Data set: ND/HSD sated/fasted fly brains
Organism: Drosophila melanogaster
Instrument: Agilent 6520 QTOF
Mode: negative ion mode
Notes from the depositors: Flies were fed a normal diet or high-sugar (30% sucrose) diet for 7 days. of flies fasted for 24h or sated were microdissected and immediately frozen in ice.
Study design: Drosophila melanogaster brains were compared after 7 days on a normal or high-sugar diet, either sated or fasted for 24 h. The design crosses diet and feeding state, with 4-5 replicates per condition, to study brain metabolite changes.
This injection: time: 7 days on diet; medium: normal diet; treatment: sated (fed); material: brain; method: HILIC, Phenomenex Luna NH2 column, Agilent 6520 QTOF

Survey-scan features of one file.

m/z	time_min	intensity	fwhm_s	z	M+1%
848.826	11.07	1.4e3	4	-	-
260.972	11.07	1.2e3	12	-	-
786.856	11.08	3.1e3	26	-	-
818.782	11.08	2.3e3	9	-	-
484.932	11.08	1.8e3	17	-	-
788.853	11.08	1.7e3	7	-	-
1004.787	11.08	1.6e3	13	-	-
928.764	11.08	1.3e3	11	-	-
99.045	11.08	1.2e3	15	-	-
926.798	11.10	2.4e3	10	-	-
974.818	11.10	1.8e3	8	-	-
285.144	11.10	1.5e3	23	-	-
822.762	11.10	1.4e3	6	-	-
904.745	11.10	1.3e3	8	-	-
782.858	11.12	3.1e3	20	-	-
806.998	11.12	3.1e3	9	-	-
680.838	11.12	3.0e3	13	-	-
1088.744	11.12	1.8e3	8	-	-
966.734	11.12	1.2e3	4	-	-
936.916	11.13	3.1e3	8	-	-
924.790	11.13	2.9e3	15	-	-
982.744	11.13	1.9e3	10	-	-
840.804	11.13	1.7e3	7	-	-
505.987	11.13	1.5e3	15	-	-
1006.780	11.15	2.2e3	10	-	-
766.833	11.15	2.0e3	9	1	66
703.861	11.15	1.5e3	7	-	-
744.814	11.15	1.5e3	8	-	-
831.879	11.15	1.5e3	8	-	-
870.808	11.15	1.4e3	8	-	-
612.926	11.15	1.2e3	13	-	-
728.893	11.17	2.7e3	11	-	-
948.811	11.17	2.7e3	19	-	-
193.097	11.17	2.0e3	18	-	-
1066.698	11.17	1.4e3	5	-	-
888.862	11.18	2.5e3	9	-	-
568.927	11.18	1.6e3	43	-	-
725.891	11.18	1.6e3	9	-	-
145.102	11.18	1.5e3	11	-	-
227.110	11.18	1.3e3	7	-	-
